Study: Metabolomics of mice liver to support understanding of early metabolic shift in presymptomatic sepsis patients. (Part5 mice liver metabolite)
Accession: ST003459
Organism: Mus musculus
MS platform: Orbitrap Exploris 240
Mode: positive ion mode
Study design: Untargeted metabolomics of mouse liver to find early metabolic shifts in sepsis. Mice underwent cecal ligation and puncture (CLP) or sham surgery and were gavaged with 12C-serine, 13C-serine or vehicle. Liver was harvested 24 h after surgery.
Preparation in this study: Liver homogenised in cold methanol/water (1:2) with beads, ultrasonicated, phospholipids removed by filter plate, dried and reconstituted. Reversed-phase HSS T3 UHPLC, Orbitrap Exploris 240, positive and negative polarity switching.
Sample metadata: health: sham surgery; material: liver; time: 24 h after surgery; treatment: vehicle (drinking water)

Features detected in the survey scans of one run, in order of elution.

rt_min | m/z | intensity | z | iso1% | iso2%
3.26 | 117.070 | 5.3e5 | - | - | -
3.26 | 118.078 | 5.0e5 | 1 | 10 | -
3.26 | 306.159 | 4.6e5 | 1 | 12 | 5
3.29 | 89.964 | 7.6e5 | - | - | -
3.29 | 264.873 | 3.1e5 | - | - | -
3.30 | 117.959 | 1.6e6 | - | - | -
3.30 | 191.103 | 5.0e5 | 1 | 7 | -
3.34 | 278.117 | 5.9e5 | 1 | 10 | 4
3.34 | 112.051 | 4.7e5 | 1 | 4 | -
3.34 | 244.093 | 2.6e5 | 1 | 15 | -
3.36 | 251.106 | 7.5e5 | 1 | 9 | 4
3.36 | 373.201 | 1.7e5 | 2 | 33 | -
3.41 | 117.070 | 5.3e5 | - | - | -
3.41 | 118.078 | 4.9e5 | 1 | 10 | -
3.41 | 105.070 | 2.1e5 | - | - | -
3.45 | 178.086 | 7.6e5 | 1 | 10 | -
3.45 | 196.097 | 6.7e5 | 1 | 11 | -
3.48 | 80.049 | 5.2e5 | - | - | -
3.49 | 118.078 | 5.5e5 | - | - | -
3.49 | 117.070 | 5.4e5 | 1 | 10 | -
3.49 | 246.145 | 5.3e5 | 1 | 10 | -
3.49 | 120.093 | 1.7e5 | - | - | -
3.50 | 304.162 | 2.9e5 | 1 | 10 | -
3.52 | 201.087 | 2.0e5 | 1 | 10 | -
3.54 | 205.118 | 2.1e5 | 1 | 11 | -
3.55 | 175.108 | 7.0e5 | 1 | 8 | 2
3.55 | 72.081 | 2.2e5 | - | - | -
3.56 | 107.070 | 1.9e5 | - | - | -
3.57 | 117.959 | 1.5e6 | - | - | -
3.60 | 221.113 | 1.9e5 | - | - | -
3.61 | 117.070 | 4.8e5 | 1 | 10 | -
3.61 | 118.078 | 4.5e5 | - | - | -
3.61 | 119.086 | 3.4e5 | - | - | -
3.61 | 105.070 | 2.0e5 | - | - | -
3.68 | 80.049 | 5.1e5 | - | - | -
3.71 | 117.070 | 5.1e5 | 1 | 9 | -
3.71 | 118.078 | 4.8e5 | 1 | 9 | -
3.71 | 119.086 | 3.3e5 | - | - | -
3.71 | 105.070 | 2.1e5 | - | - | -
3.73 | 278.572 | 3.6e5 | 2 | 21 | -
3.78 | 246.145 | 9.0e5 | 1 | 10 | -
3.78 | 239.113 | 2.3e5 | 1 | 12 | -
3.79 | 80.049 | 5.1e5 | - | - | -
3.79 | 261.094 | 1.8e5 | 1 | 12 | -
3.80 | 73.969 | 2.7e5 | - | - | -
3.83 | 232.027 | 2.4e5 | 1 | 7 | 7
3.83 | 84.044 | 1.9e5 | - | - | -
3.84 | 116.107 | 2.8e5 | 1 | 6 | -
3.84 | 73.969 | 2.6e5 | - | - | -
3.84 | 105.070 | 1.9e5 | - | - | -
3.89 | 117.959 | 1.5e6 | - | - | -
3.91 | 80.049 | 5.0e5 | - | - | -
3.93 | 118.078 | 4.1e5 | - | - | -
3.93 | 117.070 | 4.0e5 | - | - | -
3.95 | 118.086 | 9.5e5 | - | - | -
3.95 | 89.964 | 7.5e5 | - | - | -
3.95 | 84.044 | 2.0e5 | - | - | -
3.96 | 96.159 | 3.8e5 | - | - | -
4.01 | 73.969 | 2.8e5 | - | - | -
4.02 | 189.123 | 6.6e5 | 1 | 8 | -
4.02 | 242.089 | 3.5e5 | 1 | 8 | 11
4.04 | 141.158 | 1.3e6 | - | - | -
4.04 | 95.153 | 6.6e5 | 1 | 5 | -
4.04 | 191.103 | 2.6e5 | - | - | -
4.05 | 80.049 | 4.9e5 | - | - | -
4.10 | 117.959 | 1.5e6 | - | - | -
4.10 | 73.969 | 2.7e5 | - | - | -
4.11 | 118.086 | 1.1e6 | - | - | -
4.11 | 150.055 | 8.1e5 | 1 | 9 | -
4.11 | 168.066 | 7.7e5 | 1 | 9 | -
4.11 | 69.045 | 5.0e5 | - | - | -
4.13 | 194.081 | 1.7e6 | 1 | 10 | -
4.15 | 162.956 | 2.4e5 | - | - | -
4.16 | 80.049 | 8.6e5 | - | - | -
4.17 | 384.188 | 2.3e5 | 1 | 17 | -
4.18 | 232.027 | 8.2e5 | 1 | 7 | 10
4.18 | 447.202 | 4.4e5 | - | - | -
4.18 | 448.210 | 2.8e5 | 1 | 18 | -
4.18 | 345.224 | 2.5e5 | 1 | 15 | -
4.18 | 763.311 | 2.1e5 | 1 | 53 | 14
4.19 | 89.964 | 4.8e5 | - | - | -
4.19 | 317.116 | 3.4e5 | 1 | 10 | 15
4.19 | 73.969 | 3.0e5 | - | - | -
4.19 | 317.182 | 2.1e5 | 1 | 17 | -
4.19 | 578.297 | 2.1e5 | 1 | 34 | -
4.20 | 87.100 | 7.0e5 | - | - | -
4.21 | 221.095 | 4.8e5 | 1 | 8 | 5
4.21 | 264.138 | 3.7e5 | 1 | 12 | -
4.21 | 388.230 | 1.9e5 | - | - | -
4.23 | 237.090 | 1.9e5 | - | - | -
4.23 | 367.143 | 1.8e5 | - | - | -
4.24 | 261.094 | 7.9e5 | - | - | -
4.24 | 239.113 | 5.9e5 | - | - | -
4.24 | 256.139 | 3.8e5 | - | - | -
4.24 | 143.082 | 3.2e5 | - | - | -
4.24 | 145.050 | 2.2e5 | - | - | -
4.25 | 74.096 | 4.0e5 | - | - | -
4.25 | 90.055 | 2.5e5 | - | - | -
4.26 | 132.958 | 3.0e5 | - | - | -
4.26 | 268.141 | 2.0e5 | - | - | -
4.27 | 273.084 | 1.6e6 | 1 | 9 | -
4.27 | 295.066 | 8.6e5 | - | - | -
4.27 | 138.043 | 5.5e5 | 1 | 5 | -
4.27 | 90.055 | 5.2e5 | - | - | -
4.27 | 335.006 | 5.0e5 | 1 | 10 | 47
4.27 | 175.002 | 3.3e5 | - | - | -
4.27 | 132.066 | 2.4e5 | - | - | -
4.29 | 232.129 | 1.9e6 | 1 | 8 | -
4.29 | 215.103 | 2.0e5 | - | - | -
4.29 | 148.977 | 1.8e5 | - | - | -
4.32 | 259.171 | 2.2e5 | - | - | -
4.33 | 193.064 | 3.4e5 | - | - | -
4.34 | 84.044 | 2.0e5 | - | - | -
4.35 | 89.964 | 4.2e5 | - | - | -
4.35 | 317.193 | 2.9e5 | - | - | -
4.37 | 152.107 | 4.7e5 | 1 | 9 | -
4.37 | 146.118 | 4.1e5 | 1 | 9 | -
4.37 | 445.252 | 2.4e5 | - | - | -
4.38 | 262.129 | 1.4e6 | 1 | 12 | -
4.38 | 167.091 | 6.6e5 | 1 | 7 | -
4.39 | 264.101 | 7.6e5 | 1 | 9 | -
4.39 | 246.145 | 7.4e5 | 1 | 12 | -
4.39 | 403.230 | 6.5e5 | - | - | -
4.39 | 228.134 | 2.5e5 | 1 | 10 | -
4.39 | 112.051 | 2.4e5 | - | - | -
4.39 | 226.082 | 2.1e5 | - | - | -
4.39 | 229.118 | 1.8e5 | - | - | -
4.40 | 86.096 | 1.1e6 | 1 | 5 | -
4.40 | 189.073 | 6.5e5 | 1 | 7 | -
4.40 | 123.044 | 6.1e5 | 1 | 8 | -
4.40 | 147.044 | 4.8e5 | - | - | -
4.40 | 269.113 | 4.3e5 | - | - | -
4.40 | 282.006 | 3.9e5 | - | - | -
4.40 | 119.049 | 3.2e5 | - | - | -
4.40 | 204.063 | 2.5e5 | - | - | -
4.40 | 201.123 | 2.3e5 | - | - | -
4.41 | 472.749 | 8.7e5 | 2 | 55 | -
4.41 | 252.151 | 4.3e5 | - | - | -
4.41 | 395.232 | 4.1e5 | 2 | 44 | -
4.43 | 205.118 | 6.0e5 | 1 | 9 | -
4.43 | 289.151 | 5.4e5 | - | - | -
4.43 | 187.108 | 4.5e5 | - | - | -
4.44 | 207.080 | 7.9e5 | - | - | -
4.44 | 408.720 | 2.8e5 | - | - | -
4.45 | 158.154 | 1.1e6 | - | - | -
4.45 | 258.181 | 3.5e5 | - | - | -
4.45 | 233.113 | 2.9e5 | - | - | -
4.46 | 269.161 | 1.1e6 | 1 | 12 | -
4.46 | 104.053 | 5.7e5 | - | - | -
4.46 | 345.224 | 5.3e5 | 1 | 17 | -
4.46 | 74.096 | 2.8e5 | - | - | -
4.46 | 244.129 | 2.2e5 | - | - | -
4.47 | 261.094 | 1.6e6 | 1 | 11 | -
4.47 | 258.108 | 1.3e6 | - | - | -
4.47 | 204.087 | 1.2e6 | - | - | -
4.47 | 239.113 | 1.0e6 | - | - | -
4.47 | 126.066 | 9.3e5 | - | - | -
4.47 | 256.139 | 8.5e5 | - | - | -
4.47 | 236.113 | 7.8e5 | - | - | -
4.47 | 290.182 | 6.6e5 | - | - | -
4.47 | 186.076 | 4.3e5 | - | - | -
4.47 | 145.050 | 4.1e5 | - | - | -
4.47 | 163.060 | 2.9e5 | - | - | -
4.47 | 258.095 | 2.6e5 | - | - | -
4.47 | 85.028 | 2.1e5 | - | - | -
4.47 | 144.066 | 1.9e5 | - | - | -
4.49 | 318.177 | 1.7e6 | - | - | -
4.49 | 371.240 | 1.6e6 | - | - | -
4.49 | 260.197 | 7.0e5 | - | - | -
4.49 | 336.711 | 4.8e5 | - | - | -
4.49 | 274.187 | 3.9e5 | - | - | -
4.49 | 295.129 | 3.4e5 | - | - | -
4.49 | 233.642 | 3.0e5 | - | - | -
4.49 | 74.060 | 2.6e5 | - | - | -
4.49 | 389.215 | 1.9e5 | - | - | -
4.51 | 249.108 | 1.6e6 | - | - | -
4.51 | 667.078 | 1.1e6 | 1 | 32 | 19
4.51 | 195.459 | 1.1e6 | - | - | -
4.51 | 308.080 | 9.2e5 | 2 | 28 | -
4.51 | 227.102 | 4.4e5 | 1 | 19 | -
4.51 | 331.234 | 4.2e5 | - | - | -
4.51 | 217.118 | 4.0e5 | 1 | 8 | -
4.51 | 223.613 | 3.3e5 | - | - | -
4.51 | 116.071 | 3.3e5 | - | - | -
4.51 | 74.096 | 2.8e5 | - | - | -
4.51 | 130.050 | 2.4e5 | - | - | -
4.51 | 666.071 | 2.1e5 | - | - | -
4.51 | 635.141 | 1.9e5 | - | - | -
4.51 | 113.060 | 1.8e5 | - | - | -
4.51 | 484.117 | 1.8e5 | - | - | -
4.52 | 371.113 | 1.7e6 | 1 | 14 | -
4.52 | 282.120 | 9.7e5 | - | - | -
4.52 | 289.151 | 2.6e5 | - | - | -
4.53 | 117.959 | 1.1e6 | - | - | -
4.53 | 214.634 | 7.0e5 | - | - | -
4.53 | 438.235 | 1.9e5 | - | - | -
4.54 | 523.299 | 1.3e6 | 1 | 28 | -
4.54 | 431.261 | 5.4e5 | - | - | -
4.55 | 187.108 | 1.3e6 | - | - | -
4.55 | 208.653 | 4.9e5 | - | - | -
